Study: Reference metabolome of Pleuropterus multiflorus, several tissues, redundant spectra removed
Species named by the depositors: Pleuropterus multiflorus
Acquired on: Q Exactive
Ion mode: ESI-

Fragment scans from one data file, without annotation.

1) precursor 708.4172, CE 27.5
(61.9883) 100

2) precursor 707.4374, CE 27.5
(59.0138) 10
(78.9590) 8
(152.9957) 10
(171.1027) 4
(183.1390) 4
(211.1338) 89
(212.1372) 5
(225.1129) 7
(235.0822) 5
(253.0925) 9
(277.2170) 100
(278.2206) 10
(453.1524) 7
(689.3677) 10

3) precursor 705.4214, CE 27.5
(59.0138) 100
(152.9954) 2
(205.1231) 3
(277.2170) 14
(291.2325) 7

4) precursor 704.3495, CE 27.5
(61.9883) 100

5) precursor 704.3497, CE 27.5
(61.9883) 100

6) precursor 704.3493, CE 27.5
(61.9883) 100

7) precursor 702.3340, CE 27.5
(61.9883) 100

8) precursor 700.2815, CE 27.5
(61.9881) 9
(137.0245) 7
(153.0191) 7
(165.0189) 9
(171.1025) 12
(181.0149) 9
(182.0219) 87
(183.0295) 77
(211.1336) 12
(255.2326) 7
(293.2118) 7
(619.2729) 7
(637.2856) 100
(638.2870) 19

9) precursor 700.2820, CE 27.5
(111.0086) 3
(137.0245) 7
(139.0041) 3
(141.0195) 4
(153.0195) 5
(165.0194) 8
(165.9908) 3
(181.0142) 8
(182.0220) 90
(183.0296) 79
(184.0334) 4
(211.1340) 8
(637.2862) 100
(638.2896) 21

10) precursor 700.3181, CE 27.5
(61.9883) 100

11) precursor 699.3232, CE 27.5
(61.9883) 19
(137.0245) 10
(153.0192) 42
(165.0191) 11
(171.1025) 7
(181.0141) 65
(182.0219) 95
(183.0296) 100
(221.0455) 7
(327.0717) 79
(328.0756) 7
(345.0822) 48
(371.2429) 34
(699.3221) 76

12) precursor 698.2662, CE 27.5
(61.9882) 6
(83.0137) 3
(111.0088) 4
(137.0243) 8
(139.0039) 5
(141.0193) 5
(153.0195) 7
(165.0193) 9
(181.0143) 11
(182.0220) 99
(183.0298) 82
(184.0333) 4
(635.2703) 100
(636.2737) 17

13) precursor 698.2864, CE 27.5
(61.9883) 100

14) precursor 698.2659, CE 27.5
(83.0139) 2
(111.0086) 3
(137.0244) 8
(139.0033) 3
(141.0192) 4
(153.0190) 5
(165.0190) 9
(165.9911) 3
(181.0140) 9
(182.0219) 94
(183.0296) 81
(184.0325) 2
(635.2701) 100
(636.2733) 18

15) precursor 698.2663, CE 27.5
(61.9883) 8
(83.0138) 3
(96.9601) 25
(111.0088) 4
(137.0244) 7
(141.0197) 4
(153.0192) 5
(165.0191) 9
(165.9905) 3
(181.0144) 8
(182.0220) 90
(183.0296) 73
(635.2704) 100
(636.2736) 16

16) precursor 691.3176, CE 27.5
(60.9931) 17
(78.9591) 2
(88.9880) 100
(89.0244) 6

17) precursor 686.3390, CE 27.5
(61.9883) 100

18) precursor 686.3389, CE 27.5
(61.9883) 100

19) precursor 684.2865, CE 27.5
(61.9884) 2
(137.0245) 7
(139.0037) 3
(141.0193) 4
(153.0197) 5
(165.0192) 7
(165.9909) 3
(181.0141) 9
(182.0220) 88
(183.0296) 77
(184.0334) 3
(621.2911) 100
(622.2940) 18

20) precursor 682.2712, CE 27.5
(111.0087) 3
(121.0295) 2
(137.0245) 8
(139.0034) 3
(141.0192) 3
(153.0197) 4
(165.0190) 7
(165.9903) 3
(181.0142) 8
(182.0220) 100
(183.0297) 76
(184.0327) 3
(619.2753) 100
(620.2791) 19

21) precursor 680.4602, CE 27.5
(61.9883) 100

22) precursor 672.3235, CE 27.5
(61.9883) 4
(111.0088) 3
(137.0248) 5
(139.0036) 2
(141.0190) 3
(153.0190) 3
(165.0188) 7
(165.9905) 2
(181.0142) 5
(182.0220) 82
(183.0297) 64
(184.0330) 2
(609.3273) 100
(610.3313) 17

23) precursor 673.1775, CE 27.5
(93.0346) 3
(119.0503) 3
(137.0245) 3
(143.0502) 3
(163.0399) 2
(165.0191) 5
(181.0140) 4
(182.0220) 67
(183.0297) 67
(184.0332) 3
(265.0860) 2
(327.0877) 13
(345.0824) 100
(346.0862) 7

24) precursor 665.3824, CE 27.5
(61.9882) 100
(78.9588) 90
(98.0998) 53
(103.0198) 54
(129.1021) 59
(152.9955) 86
(270.0129) 53
(270.2662) 56
(435.8970) 62
(630.0479) 76
(665.3777) 83

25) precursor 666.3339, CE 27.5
(61.9883) 100
(171.1026) 4
(277.2172) 4

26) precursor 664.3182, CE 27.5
(61.9883) 100

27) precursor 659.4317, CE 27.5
(59.0138) 100
(61.9883) 8
(78.9591) 5
(152.9960) 2
(255.2336) 2
(279.2339) 3

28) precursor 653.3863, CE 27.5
(61.9883) 100

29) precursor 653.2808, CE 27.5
(111.0089) 3
(137.0245) 9
(139.0036) 4
(141.0195) 5
(153.0191) 7
(165.0190) 10
(165.9908) 4
(181.0142) 10
(182.0220) 100
(183.0296) 88
(184.0336) 3
(195.0300) 2
(572.2410) 3
(653.2810) 86

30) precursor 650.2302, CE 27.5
(61.9883) 10
(137.0244) 7
(141.0194) 4
(153.0195) 4
(165.0194) 11
(165.9899) 3
(181.0145) 9
(182.0220) 100
(183.0297) 96
(209.1181) 6
(555.2078) 39
(556.2093) 4
(587.2343) 89
(588.2379) 9

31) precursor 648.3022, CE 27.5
(61.9883) 100

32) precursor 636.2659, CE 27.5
(58.0297) 10
(70.0297) 5
(72.0091) 3
(91.0552) 4
(147.0452) 21
(164.0716) 58
(206.0821) 100
(207.0853) 4

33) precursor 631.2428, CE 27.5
(73.0294) 5
(99.9258) 10
(116.9285) 100
(116.9723) 2
(117.0193) 11
(117.9286) 4

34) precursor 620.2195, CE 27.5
(61.9883) 13
(75.0088) 5
(137.0245) 7
(141.0190) 6
(153.0188) 5
(165.0189) 7
(181.0141) 10
(182.0220) 100
(183.0296) 83
(426.1482) 6
(444.1602) 6
(525.1954) 16
(557.2234) 87
(558.2277) 7

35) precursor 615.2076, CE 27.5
(185.1183) 8
(211.1337) 7
(291.0659) 53
(292.0710) 5
(305.0811) 3
(306.0891) 2
(307.1333) 3
(335.1284) 100
(336.1317) 6
(539.1917) 12
(571.2176) 90
(572.2210) 10

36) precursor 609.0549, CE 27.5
(99.9258) 8
(116.9286) 100
(116.9828) 3
(117.9286) 4
(300.0266) 3
(345.0821) 4

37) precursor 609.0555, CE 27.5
(99.9258) 10
(116.9286) 100
(117.9288) 3
(151.0035) 5
(178.9989) 3
(211.1335) 6
(243.0297) 5
(255.0296) 10
(271.0247) 21
(285.0406) 4
(300.0273) 37
(301.0346) 15
(397.1345) 4
(463.0880) 21

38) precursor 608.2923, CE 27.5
(61.9883) 100

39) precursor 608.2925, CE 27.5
(61.9883) 100

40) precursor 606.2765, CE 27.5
(61.9883) 100

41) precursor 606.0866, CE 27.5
(61.9882) 6
(135.0451) 41
(137.0243) 4
(153.0192) 19
(179.0348) 20
(181.0142) 34
(182.0221) 22
(183.0297) 29
(211.1342) 14
(229.1444) 8
(327.0714) 34
(345.0815) 9
(507.1139) 100
(508.1179) 6

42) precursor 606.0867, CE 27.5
(68.9957) 20
(112.9856) 15
(114.9339) 5
(135.0453) 57
(153.0192) 22
(165.0188) 5
(179.0350) 23
(181.0141) 42
(182.0220) 33
(183.0296) 37
(327.0715) 40
(345.0820) 10
(507.1141) 100
(508.1172) 9

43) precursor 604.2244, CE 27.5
(96.9601) 60
(146.0460) 7
(182.0219) 19
(183.0296) 19
(233.0457) 9
(235.0976) 15
(262.0843) 23
(263.0922) 22
(279.0872) 24
(294.1118) 10
(345.0822) 26
(425.1449) 19
(457.1714) 100
(458.1751) 6

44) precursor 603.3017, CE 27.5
(60.9930) 16
(68.9955) 3
(88.0040) 4
(88.9880) 100
(89.0244) 31
(112.9853) 2

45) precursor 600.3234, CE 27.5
(61.9883) 100

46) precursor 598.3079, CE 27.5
(61.9883) 100
(376.2783) 3

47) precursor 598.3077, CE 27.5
(61.9883) 100

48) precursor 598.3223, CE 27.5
(61.9882) 7
(78.9589) 6
(82.9541) 27
(84.0090) 100
(84.9511) 9
(152.9953) 5
(253.0922) 4
(277.2170) 31
(278.2184) 2
(280.2373) 3
(282.2373) 2

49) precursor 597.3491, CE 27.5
(59.0137) 2
(61.9883) 100
(135.0452) 2
(167.0350) 5
(191.0349) 6
(297.0764) 4
(315.0872) 8
(345.0836) 2
(375.2748) 51
(376.2785) 4
(435.1292) 3

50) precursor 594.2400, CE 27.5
(61.9883) 100

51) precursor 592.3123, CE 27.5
(59.0138) 3
(61.9883) 100

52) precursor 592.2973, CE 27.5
(61.9883) 100

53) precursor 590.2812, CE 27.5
(61.9883) 100
(182.0221) 7
(183.0286) 7
(184.0327) 2
(572.2426) 7

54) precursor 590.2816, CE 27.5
(61.9883) 100

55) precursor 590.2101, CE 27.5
(61.9883) 21
(181.0139) 12
(182.0221) 100
(183.0298) 92
(184.0329) 10
(237.0762) 10
(238.0796) 10
(280.0952) 13
(281.0992) 10
(426.1491) 18
(443.1546) 12
(444.1584) 42
(527.2131) 81
(572.2403) 12

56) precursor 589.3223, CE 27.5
(75.0087) 100

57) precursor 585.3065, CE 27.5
(119.0502) 100
(120.0536) 2
(163.0400) 76
(164.0434) 2

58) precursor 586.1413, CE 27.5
(61.9883) 19
(93.0345) 5
(137.0247) 8
(165.0196) 8
(183.0296) 6
(195.0302) 4
(235.0241) 4
(259.0612) 50
(266.0424) 9
(287.0561) 31
(360.0847) 34
(361.0923) 16
(523.1454) 100
(524.1458) 9

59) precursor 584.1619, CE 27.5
(61.9883) 100

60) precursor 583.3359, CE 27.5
(61.9883) 100
(78.9590) 3
(281.2488) 2

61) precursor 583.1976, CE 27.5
(78.9590) 89
(99.9257) 10
(115.9207) 38
(116.9285) 26
(152.9958) 32
(171.0066) 7
(178.8841) 11
(179.8922) 27
(180.8999) 20
(196.8947) 38
(235.9184) 9
(236.9259) 20
(255.2322) 11
(583.1978) 100

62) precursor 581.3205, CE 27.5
(61.9883) 100
(279.2327) 2

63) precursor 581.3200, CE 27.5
(61.9883) 100

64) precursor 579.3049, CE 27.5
(61.9883) 100

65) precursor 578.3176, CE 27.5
(61.9883) 100
(80.9651) 2

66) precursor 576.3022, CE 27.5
(61.9883) 100

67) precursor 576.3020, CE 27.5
(61.9883) 100
(80.9651) 4

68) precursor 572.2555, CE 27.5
(61.9883) 100
(182.0217) 5
(183.0294) 5

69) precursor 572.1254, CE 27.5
(61.9883) 34
(121.0295) 32
(137.0247) 5
(153.0192) 18
(165.0189) 8
(181.0142) 37
(181.0493) 5
(182.0219) 77
(183.0296) 90
(327.0719) 51
(345.0823) 100
(387.0926) 36
(491.1185) 5
(509.1297) 20

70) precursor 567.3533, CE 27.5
(59.0138) 100
(277.2175) 3

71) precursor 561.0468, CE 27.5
(99.9256) 2
(134.8947) 100
(135.8949) 2

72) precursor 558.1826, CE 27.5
(88.0404) 10
(132.0303) 18
(165.0193) 5
(182.0219) 18
(183.0296) 19
(191.0342) 5
(205.0503) 11
(233.0452) 22
(235.0972) 14
(262.0843) 44
(263.0917) 19
(345.0822) 24
(425.1451) 100
(426.1483) 6

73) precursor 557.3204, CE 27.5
(61.9883) 100
(116.9286) 3

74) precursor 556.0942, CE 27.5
(61.9883) 4
(125.0245) 42
(161.0245) 4
(169.0143) 100
(331.0669) 43
(493.0985) 3

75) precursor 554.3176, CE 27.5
(61.9883) 100
(80.9652) 6

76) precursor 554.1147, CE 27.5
(61.9883) 7
(81.0345) 4
(123.0452) 27
(125.0243) 5
(161.0242) 4
(167.0348) 100
(168.0379) 2
(323.0760) 3
(491.1193) 14

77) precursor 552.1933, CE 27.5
(59.0137) 5
(61.9883) 25
(182.0227) 5
(183.0298) 5
(209.0446) 5
(233.0451) 8
(235.0979) 17
(262.0843) 27
(263.0919) 24
(279.0872) 35
(294.1115) 10
(425.1463) 17
(457.1713) 100
(489.1979) 5

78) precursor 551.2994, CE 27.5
(51.0206) 61
(59.0137) 75
(61.9881) 100
(72.9218) 60
(220.8647) 70
(328.7560) 96
(328.8016) 74

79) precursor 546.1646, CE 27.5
(120.0125) 22
(163.0401) 4
(165.0192) 3
(182.0215) 5
(183.0298) 5
(191.0351) 3
(205.0504) 8
(233.0453) 17
(235.0972) 13
(262.0843) 37
(263.0919) 15
(345.0826) 5
(425.1449) 100
(426.1491) 5

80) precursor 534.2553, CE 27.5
(61.9883) 100

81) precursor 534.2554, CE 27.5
(61.9883) 100

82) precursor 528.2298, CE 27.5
(61.9883) 100
(235.0232) 3
(398.0805) 2

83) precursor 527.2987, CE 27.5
(61.9883) 54
(80.9652) 100
(85.0785) 30
(88.9883) 30
(107.1278) 28
(128.0351) 69
(143.0462) 70
(145.0301) 45
(306.0753) 39

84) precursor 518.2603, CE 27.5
(61.9883) 100

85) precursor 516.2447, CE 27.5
(61.9883) 100

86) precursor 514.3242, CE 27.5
(61.9883) 100

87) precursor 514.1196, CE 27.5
(61.9883) 100
(289.0719) 7

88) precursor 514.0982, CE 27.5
(61.9882) 38
(153.0192) 14
(181.0138) 7
(182.0214) 7
(207.0043) 5
(209.1190) 5
(254.0583) 69
(269.0817) 39
(273.1203) 5
(277.2178) 8
(451.1027) 100
(452.1062) 8

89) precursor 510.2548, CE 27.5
(61.9883) 100
(112.9881) 12
(154.9986) 9
(255.2334) 6
(271.0257) 2
(282.2529) 6
(300.0280) 4
(301.0343) 3
(411.2385) 4
(447.0923) 4

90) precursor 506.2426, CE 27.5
(61.9883) 100
(286.7445) 2
(372.4403) 2
(499.1764) 2

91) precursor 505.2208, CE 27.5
(59.0137) 3
(71.0137) 4
(87.0088) 11
(111.0089) 3
(112.9881) 100
(277.2172) 13
(281.2486) 7
(289.2176) 8
(361.2397) 5
(405.2272) 2
